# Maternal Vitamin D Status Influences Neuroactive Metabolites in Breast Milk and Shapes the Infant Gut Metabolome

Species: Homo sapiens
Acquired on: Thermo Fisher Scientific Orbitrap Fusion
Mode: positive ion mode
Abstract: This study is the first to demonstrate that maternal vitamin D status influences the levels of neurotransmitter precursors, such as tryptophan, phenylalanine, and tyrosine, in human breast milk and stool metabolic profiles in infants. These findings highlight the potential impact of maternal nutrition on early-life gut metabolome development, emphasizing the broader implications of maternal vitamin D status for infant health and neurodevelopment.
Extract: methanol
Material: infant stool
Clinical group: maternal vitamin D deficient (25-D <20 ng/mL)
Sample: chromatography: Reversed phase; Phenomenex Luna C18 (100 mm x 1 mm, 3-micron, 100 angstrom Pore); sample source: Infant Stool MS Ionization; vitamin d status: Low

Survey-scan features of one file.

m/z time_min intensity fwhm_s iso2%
371.3006 35.85 4.9e4 7 -
155.9907 35.85 3.1e4 71 -
159.9647 35.86 8.0e4 94 -
371.3285 35.87 6.2e4 8 -
156.9907 35.88 1.5e5 5 -
258.8865 35.88 2.8e4 85 -
170.9807 35.89 4.0e4 80 -
254.1476 35.91 2.8e4 52 -
129.0547 35.92 1.3e5 7 -
115.9641 35.95 1.4e5 3 -
141.9833 35.96 8.3e4 5 -
165.9829 35.99 5.2e4 22 -
156.9907 35.99 1.3e5 2 -
127.9668 35.99 3.8e4 75 -
111.9845 36.01 1.5e5 80 -
354.1361 36.01 3.7e4 83 -
115.9641 36.02 1.3e5 6 -
371.3287 36.02 8.9e4 9 -
126.9555 36.02 4.7e4 98 -
155.9745 36.02 2.9e4 108 -
141.9833 36.04 8.7e4 6 -
115.9641 36.08 1.3e5 4 -
304.8915 36.08 6.1e4 75 -
516.2374 36.08 5.9e4 95 -
130.9665 36.10 1.1e5 111 -
371.2999 36.10 5.4e4 4 -
156.9661 36.11 1.5e5 57 -
141.9833 36.12 7.8e4 29 -
188.9604 36.12 2.7e4 86 -
156.9907 36.14 1.2e5 3 -
371.3285 36.15 7.2e4 7 -
148.9770 36.15 8.4e4 123 -
187.9567 36.15 6.6e4 91 -
130.4920 36.15 4.1e4 58 -
184.9610 36.16 1.7e5 98 -
371.3005 36.16 4.9e4 6 -
115.9641 36.21 1.1e5 5 -
371.3288 36.24 8.3e4 11 -
171.9930 36.25 8.1e4 106 -
232.9801 36.26 4.5e4 79 -
